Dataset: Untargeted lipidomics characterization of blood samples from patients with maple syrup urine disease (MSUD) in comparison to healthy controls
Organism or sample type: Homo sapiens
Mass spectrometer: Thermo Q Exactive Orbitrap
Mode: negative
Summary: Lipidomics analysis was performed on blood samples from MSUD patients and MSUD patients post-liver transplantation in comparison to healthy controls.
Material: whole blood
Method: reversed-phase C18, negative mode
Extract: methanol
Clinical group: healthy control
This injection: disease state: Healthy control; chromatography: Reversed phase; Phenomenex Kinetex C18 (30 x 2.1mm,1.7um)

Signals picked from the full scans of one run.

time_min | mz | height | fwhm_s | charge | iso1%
4.80 | 965.517 | 1.6e4 | 6 | - | -
4.80 | 742.540 | 1.4e4 | 6 | - | -
4.80 | 673.482 | 1.4e4 | 9 | - | -
4.80 | 457.246 | 1.3e4 | 4 | - | -
4.80 | 200.892 | 1.3e4 | 3 | - | -
4.80 | 411.024 | 1.2e4 | 7 | - | -
4.80 | 722.514 | 1.1e4 | 6 | - | -
4.80 | 700.529 | 1.1e4 | 5 | - | -
4.80 | 738.509 | 8.5e3 | 4 | - | -
4.80 | 255.251 | 7.9e3 | 3 | - | -
4.80 | 456.239 | 7.5e3 | 3 | - | -
4.81 | 522.238 | 3.9e4 | 4 | 2 | 43
4.81 | 329.021 | 1.6e4 | 9 | - | -
4.81 | 886.553 | 1.2e4 | 5 | - | -
4.81 | 813.978 | 8.6e3 | 3 | - | -
4.81 | 283.281 | 8.1e3 | 4 | - | -
4.81 | 344.995 | 8.1e3 | 2 | - | -
4.81 | 1395.871 | 9.1e3 | 4 | - | -
4.81 | 262.992 | 8.4e3 | 8 | - | -
4.81 | 699.498 | 6.9e3 | 5 | - | -
4.82 | 1397.888 | 1.5e4 | 9 | 1 | 82
4.82 | 344.959 | 1.0e4 | 10 | - | -
4.82 | 832.512 | 9.7e3 | 5 | - | -
4.82 | 632.173 | 8.4e3 | 5 | - | -
4.82 | 376.907 | 6.7e3 | 7 | - | -
4.82 | 368.920 | 6.7e3 | 8 | - | -
4.82 | 810.530 | 1.6e5 | 7 | 1 | 49
4.82 | 788.546 | 8.6e4 | 6 | 1 | 46
4.82 | 838.561 | 2.8e4 | 7 | 1 | 58
4.82 | 885.551 | 1.9e4 | 5 | - | -
4.82 | 762.532 | 1.8e4 | 6 | 1 | 49
4.82 | 352.982 | 1.1e4 | 7 | - | -
4.82 | 510.238 | 1.1e4 | 6 | - | -
4.82 | 671.466 | 1.0e4 | 5 | - | -
4.82 | 808.514 | 9.8e3 | 6 | - | -
4.82 | 760.514 | 8.7e3 | 5 | - | -
4.82 | 272.231 | 6.8e3 | 6 | - | -
4.82 | 279.217 | 6.4e3 | 7 | - | -
4.82 | 281.232 | 5.9e3 | 4 | - | -
4.82 | 146.045 | 5.6e3 | 3 | - | -
4.82 | 365.343 | 5.5e3 | 4 | - | -
4.83 | 836.545 | 3.1e4 | 6 | 1 | 44
4.83 | 786.530 | 2.8e4 | 7 | 1 | 52
4.83 | 270.979 | 7.3e3 | 7 | - | -
4.83 | 674.485 | 7.0e3 | 3 | - | -
4.83 | 858.516 | 6.8e3 | 5 | - | -
4.84 | 834.530 | 2.2e4 | 7 | 1 | 69
4.84 | 842.519 | 9.0e3 | 6 | - | -
4.85 | 141.022 | 1.5e4 | 10 | - | -
4.85 | 258.901 | 8.8e3 | 3 | - | -
4.85 | 152.034 | 8.7e3 | 9 | - | -
4.85 | 255.215 | 8.7e3 | 6 | - | -
4.85 | 313.053 | 8.3e3 | 5 | - | -
4.85 | 524.300 | 7.8e3 | 8 | - | -
4.85 | 220.083 | 7.8e3 | 5 | - | -
4.85 | 144.074 | 7.0e3 | 12 | - | -
4.85 | 332.268 | 6.5e3 | 3 | - | -
4.85 | 180.859 | 5.2e3 | 3 | - | -
4.85 | 434.949 | 8.8e3 | 8 | - | -
4.85 | 505.989 | 6.7e3 | 5 | - | -
4.85 | 225.136 | 6.2e3 | 9 | - | -
4.86 | 247.018 | 2.4e4 | 11 | - | -
4.86 | 247.054 | 1.0e4 | 9 | - | -
4.86 | 291.084 | 7.7e3 | 4 | - | -
4.87 | 165.055 | 8.0e3 | 8 | - | -
4.87 | 310.935 | 7.2e3 | 5 | - | -
4.87 | 177.091 | 5.9e3 | 6 | - | -
4.88 | 136.047 | 5.6e3 | 5 | - | -
4.88 | 281.242 | 1.9e4 | 5 | - | -
4.88 | 161.934 | 5.6e3 | 4 | - | -
4.89 | 249.150 | 5.9e3 | 2 | - | -
4.90 | 348.044 | 6.6e3 | 5 | - | -
4.92 | 224.086 | 5.6e3 | 7 | - | -
4.93 | 196.097 | 6.3e3 | 5 | - | -
4.93 | 287.010 | 5.4e3 | 5 | - | -
4.93 | 380.935 | 4.6e3 | 3 | - | -
4.93 | 162.019 | 6.9e3 | 9 | - | -
4.93 | 191.019 | 6.3e3 | 5 | - | -
4.93 | 207.051 | 5.2e3 | 3 | - | -
4.93 | 281.265 | 4.9e3 | 2 | - | -
4.95 | 180.066 | 5.6e3 | 2 | - | -
4.95 | 147.044 | 5.1e3 | 4 | - | -
4.96 | 180.859 | 5.1e3 | 4 | - | -
